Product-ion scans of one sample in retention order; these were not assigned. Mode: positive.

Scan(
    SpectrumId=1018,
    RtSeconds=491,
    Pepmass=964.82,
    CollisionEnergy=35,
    mz=[264.746, 464.519],
    I=[100, 14]
)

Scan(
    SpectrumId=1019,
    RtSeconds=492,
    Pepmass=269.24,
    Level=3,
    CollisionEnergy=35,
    mz=[185.195, 212.163, 213.120, 253.094],
    I=[4, 47, 100, 8]
)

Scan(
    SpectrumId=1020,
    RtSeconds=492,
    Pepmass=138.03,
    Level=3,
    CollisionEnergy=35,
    mz=[91.000, 109.951],
    I=[74, 100]
)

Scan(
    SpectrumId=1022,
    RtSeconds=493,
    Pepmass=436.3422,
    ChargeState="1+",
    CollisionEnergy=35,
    mz=[390.210, 391.148],
    I=[26, 100]
)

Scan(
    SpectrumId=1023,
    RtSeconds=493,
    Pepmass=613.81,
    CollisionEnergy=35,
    mz=[503.864, 585.801],
    I=[100, 56]
)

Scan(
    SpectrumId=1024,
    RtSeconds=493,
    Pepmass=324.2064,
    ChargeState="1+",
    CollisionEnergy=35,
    mz=[213.068, 268.150, 269.195, 271.102, 288.799],
    I=[6, 16, 100, 4, 5]
)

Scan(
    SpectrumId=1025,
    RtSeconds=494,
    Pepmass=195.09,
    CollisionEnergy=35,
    mz=[132.964, 138.030, 139.004, 153.893, 166.921, 177.091],
    I=[10, 100, 4, 13, 4, 19]
)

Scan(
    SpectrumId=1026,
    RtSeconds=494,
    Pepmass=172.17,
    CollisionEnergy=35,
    mz=[130.834, 153.942, 155.138],
    I=[100, 9, 3]
)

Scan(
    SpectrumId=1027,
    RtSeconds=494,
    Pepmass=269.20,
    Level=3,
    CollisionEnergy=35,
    mz=[212.261, 213.224],
    I=[36, 100]
)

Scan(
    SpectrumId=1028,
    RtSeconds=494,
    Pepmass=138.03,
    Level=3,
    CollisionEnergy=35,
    mz=[110.020],
    I=[100]
)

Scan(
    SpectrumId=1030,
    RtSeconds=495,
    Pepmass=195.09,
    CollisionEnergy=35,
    mz=[88.918, 110.111, 133.062, 137.939, 153.942, 166.990, 177.007],
    I=[10, 5, 5, 100, 16, 5, 9]
)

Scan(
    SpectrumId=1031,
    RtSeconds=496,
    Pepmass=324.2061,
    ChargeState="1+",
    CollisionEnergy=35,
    mz=[184.098, 212.055, 268.081, 269.200, 283.231, 288.722],
    I=[4, 5, 54, 100, 4, 10]
)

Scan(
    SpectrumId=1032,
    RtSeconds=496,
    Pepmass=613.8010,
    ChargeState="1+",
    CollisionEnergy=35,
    mz=[176.553, 359.155, 587.732],
    I=[100, 48, 23]
)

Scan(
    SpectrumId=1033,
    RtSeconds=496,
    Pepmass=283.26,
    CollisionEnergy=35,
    mz=[126.867, 154.889, 241.934, 247.063, 255.088, 265.205],
    I=[31, 32, 73, 96, 16, 100]
)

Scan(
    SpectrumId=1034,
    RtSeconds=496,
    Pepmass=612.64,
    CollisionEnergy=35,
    mz=[323.916, 521.478, 571.722, 597.244],
    I=[58, 100, 45, 34]
)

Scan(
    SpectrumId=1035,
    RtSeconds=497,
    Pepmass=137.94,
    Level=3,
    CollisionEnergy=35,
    mz=[110.125],
    I=[100]
)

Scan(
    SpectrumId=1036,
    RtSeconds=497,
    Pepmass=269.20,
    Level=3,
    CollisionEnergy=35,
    mz=[185.166, 212.477, 213.106, 253.476],
    I=[3, 33, 100, 8]
)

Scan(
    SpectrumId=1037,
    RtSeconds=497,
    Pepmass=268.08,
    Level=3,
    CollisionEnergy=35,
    mz=[212.074, 224.170],
    I=[100, 39]
)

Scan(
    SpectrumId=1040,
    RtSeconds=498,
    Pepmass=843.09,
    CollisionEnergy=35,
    mz=[255.276, 452.617, 542.226, 565.535],
    I=[29, 24, 100, 32]
)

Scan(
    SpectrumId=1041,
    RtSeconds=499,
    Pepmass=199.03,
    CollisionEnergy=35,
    mz=[68.968, 80.912, 95.009, 96.984, 97.875, 99.930, 106.930, 110.908, 114.042, 121.051, 124.866, 129.041, 141.954, 157.984, 163.135, 171.100, 180.109, 181.031],
    I=[5, 3, 8, 10, 4, 7, 7, 19, 8, 8, 6, 5, 3, 100, 9, 4, 4, 22]
)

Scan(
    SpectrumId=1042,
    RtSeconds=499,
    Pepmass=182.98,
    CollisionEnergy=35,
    mz=[141.886],
    I=[100]
)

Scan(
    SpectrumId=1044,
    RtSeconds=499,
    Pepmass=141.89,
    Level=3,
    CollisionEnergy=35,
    mz=[97.919],
    I=[100]
)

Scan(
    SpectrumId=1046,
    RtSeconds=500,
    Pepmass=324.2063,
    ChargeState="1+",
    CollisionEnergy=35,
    mz=[212.158, 268.232],
    I=[4, 100]
)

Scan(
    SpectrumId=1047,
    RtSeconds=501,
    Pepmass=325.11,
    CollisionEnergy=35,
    mz=[212.150, 213.080, 268.145, 269.138, 270.933, 288.887],
    I=[3, 3, 99, 100, 4, 13]
)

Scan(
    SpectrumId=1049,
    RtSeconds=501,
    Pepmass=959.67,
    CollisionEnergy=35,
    mz=[288.315, 666.770, 824.288, 833.804],
    I=[17, 54, 100, 54]
)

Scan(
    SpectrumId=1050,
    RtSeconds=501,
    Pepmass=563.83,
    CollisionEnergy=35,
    mz=[545.318, 556.928],
    I=[14, 100]
)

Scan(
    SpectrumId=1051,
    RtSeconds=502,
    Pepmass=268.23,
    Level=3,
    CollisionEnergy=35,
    mz=[212.105, 252.157],
    I=[100, 5]
)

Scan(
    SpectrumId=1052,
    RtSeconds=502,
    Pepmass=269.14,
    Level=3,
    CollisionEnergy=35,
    mz=[120.000, 212.023, 213.072, 253.348],
    I=[6, 100, 84, 25]
)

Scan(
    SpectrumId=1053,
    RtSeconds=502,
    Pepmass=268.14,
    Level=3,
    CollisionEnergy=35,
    mz=[212.121],
    I=[100]
)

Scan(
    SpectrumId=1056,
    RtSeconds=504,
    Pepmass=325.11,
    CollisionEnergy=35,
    mz=[268.137, 269.255, 270.972, 288.936],
    I=[77, 100, 10, 18]
)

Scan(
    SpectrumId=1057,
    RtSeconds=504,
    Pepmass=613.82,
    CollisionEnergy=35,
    mz=[451.189, 513.946, 532.686, 566.333, 594.499, 604.729],
    I=[10, 23, 10, 55, 100, 29]
)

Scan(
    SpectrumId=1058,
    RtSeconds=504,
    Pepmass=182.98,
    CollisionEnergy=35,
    mz=[141.908],
    I=[100]
)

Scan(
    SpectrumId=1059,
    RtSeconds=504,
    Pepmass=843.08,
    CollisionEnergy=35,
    mz=[828.362],
    I=[100]
)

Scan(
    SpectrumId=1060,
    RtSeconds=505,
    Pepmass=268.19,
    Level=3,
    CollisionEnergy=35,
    mz=[212.032, 252.144],
    I=[100, 5]
)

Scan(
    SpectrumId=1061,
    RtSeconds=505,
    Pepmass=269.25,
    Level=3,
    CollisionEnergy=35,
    mz=[212.103, 213.173, 253.028],
    I=[43, 100, 6]
)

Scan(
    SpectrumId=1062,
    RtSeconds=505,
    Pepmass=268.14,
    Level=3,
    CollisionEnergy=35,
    mz=[212.146, 252.117],
    I=[100, 8]
)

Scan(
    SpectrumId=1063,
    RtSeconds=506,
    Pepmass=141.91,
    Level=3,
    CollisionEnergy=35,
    mz=[97.884],
    I=[100]
)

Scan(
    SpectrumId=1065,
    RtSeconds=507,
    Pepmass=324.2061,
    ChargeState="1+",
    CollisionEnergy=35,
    mz=[268.216],
    I=[100]
)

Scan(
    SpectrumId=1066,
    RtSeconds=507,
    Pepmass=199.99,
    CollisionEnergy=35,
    mz=[158.868, 182.063],
    I=[100, 4]
)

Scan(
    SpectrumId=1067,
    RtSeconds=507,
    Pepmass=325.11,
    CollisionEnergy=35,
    mz=[268.112, 269.175, 271.157, 288.950],
    I=[81, 100, 5, 11]
)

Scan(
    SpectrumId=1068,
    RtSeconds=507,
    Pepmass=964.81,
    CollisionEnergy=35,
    mz=[801.624],
    I=[100]
)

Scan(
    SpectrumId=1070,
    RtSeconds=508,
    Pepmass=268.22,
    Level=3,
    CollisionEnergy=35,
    mz=[212.119, 252.126],
    I=[100, 5]
)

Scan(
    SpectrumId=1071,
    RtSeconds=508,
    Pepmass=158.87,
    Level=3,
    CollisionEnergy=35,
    mz=[96.883, 114.831, 117.883],
    I=[100, 26, 4]
)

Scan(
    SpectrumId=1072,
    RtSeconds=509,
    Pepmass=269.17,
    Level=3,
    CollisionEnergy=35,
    mz=[212.267, 213.155, 253.179],
    I=[41, 100, 18]
)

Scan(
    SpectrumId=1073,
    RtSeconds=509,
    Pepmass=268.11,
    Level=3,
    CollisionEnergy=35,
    mz=[212.097, 224.096, 252.460],
    I=[100, 4, 4]
)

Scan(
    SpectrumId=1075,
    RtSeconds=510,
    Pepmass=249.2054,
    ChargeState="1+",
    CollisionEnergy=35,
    mz=[114.878, 116.951, 173.008, 192.968, 221.064, 230.841],
    I=[29, 13, 100, 6, 5, 6]
)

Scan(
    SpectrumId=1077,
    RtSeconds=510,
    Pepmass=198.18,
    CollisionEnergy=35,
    mz=[67.008, 68.970, 70.896, 80.954, 82.929, 92.986, 94.942, 97.036, 107.053, 111.068, 113.079, 114.075, 121.064, 135.074, 156.947, 169.899, 179.941, 180.808],
    I=[17, 12, 11, 50, 53, 49, 20, 92, 50, 40, 7, 39, 12, 9, 100, 7, 87, 17]
)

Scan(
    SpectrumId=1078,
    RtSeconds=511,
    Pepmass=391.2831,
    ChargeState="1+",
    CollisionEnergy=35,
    mz=[144.903, 148.934, 150.112, 166.920, 259.824, 261.239, 261.932, 279.087, 280.044, 327.856, 332.977, 350.788],
    I=[22, 76, 15, 40, 12, 25, 13, 72, 100, 28, 9, 8]
)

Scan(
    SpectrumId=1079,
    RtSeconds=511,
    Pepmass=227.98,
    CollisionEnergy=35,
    mz=[186.925, 211.268],
    I=[100, 4]
)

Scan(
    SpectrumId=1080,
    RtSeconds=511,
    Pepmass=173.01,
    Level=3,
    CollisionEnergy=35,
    mz=[58.787, 116.847],
    I=[100, 33]
)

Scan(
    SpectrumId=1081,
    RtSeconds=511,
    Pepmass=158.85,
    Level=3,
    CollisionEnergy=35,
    mz=[96.858, 114.854],
    I=[100, 18]
)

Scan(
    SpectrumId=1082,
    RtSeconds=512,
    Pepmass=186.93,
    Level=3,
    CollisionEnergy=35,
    mz=[96.915, 114.836, 124.828, 143.100, 145.939, 159.101],
    I=[15, 54, 23, 13, 100, 7]
)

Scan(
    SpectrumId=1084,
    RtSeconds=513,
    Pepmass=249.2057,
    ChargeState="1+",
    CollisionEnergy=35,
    mz=[100.927, 116.968, 173.023, 173.843, 174.971, 193.171, 221.058, 230.993],
    I=[4, 10, 100, 3, 4, 4, 4, 20]
)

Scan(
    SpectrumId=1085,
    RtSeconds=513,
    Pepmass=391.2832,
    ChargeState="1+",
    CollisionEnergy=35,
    mz=[149.022, 150.020, 166.927, 167.861, 278.834, 279.980, 345.918, 349.050, 351.061],
    I=[100, 38, 22, 4, 11, 56, 6, 3, 14]
)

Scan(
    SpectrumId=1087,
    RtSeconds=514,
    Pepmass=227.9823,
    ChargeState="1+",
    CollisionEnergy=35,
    mz=[164.323, 186.934, 209.396, 210.274],
    I=[3, 100, 6, 4]
)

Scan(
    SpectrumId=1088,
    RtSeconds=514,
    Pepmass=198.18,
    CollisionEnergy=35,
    mz=[68.954, 81.029, 82.944, 94.976, 96.871, 99.901, 106.992, 110.122, 112.034, 128.125, 135.071, 156.846, 161.812, 163.024, 178.141, 180.059, 181.130],
    I=[48, 67, 33, 16, 99, 53, 79, 7, 50, 12, 24, 77, 18, 12, 29, 100, 10]
)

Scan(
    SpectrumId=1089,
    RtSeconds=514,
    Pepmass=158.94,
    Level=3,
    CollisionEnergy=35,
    mz=[96.886, 114.921, 116.924, 117.850],
    I=[100, 12, 3, 3]
)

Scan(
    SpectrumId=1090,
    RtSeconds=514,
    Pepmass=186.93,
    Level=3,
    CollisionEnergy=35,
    mz=[96.857, 100.965, 114.697, 124.758, 128.726, 142.875, 145.863, 156.153],
    I=[9, 6, 29, 18, 4, 42, 100, 11]
)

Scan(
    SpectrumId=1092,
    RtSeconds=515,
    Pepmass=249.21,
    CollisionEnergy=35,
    mz=[114.852, 172.896, 174.927, 193.099, 208.137, 230.981],
    I=[34, 100, 8, 5, 6, 7]
)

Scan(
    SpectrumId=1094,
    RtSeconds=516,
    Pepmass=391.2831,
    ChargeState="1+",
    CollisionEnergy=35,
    mz=[148.950, 166.890, 261.805, 273.987, 280.249, 304.949, 333.404, 346.308, 351.114, 374.965, 382.983],
    I=[100, 55, 11, 9, 15, 11, 21, 10, 8, 29, 21]
)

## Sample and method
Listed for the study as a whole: food metagenome, blank sample
Acquired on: LTQ-FT (Thermo Fisher Scientific)
This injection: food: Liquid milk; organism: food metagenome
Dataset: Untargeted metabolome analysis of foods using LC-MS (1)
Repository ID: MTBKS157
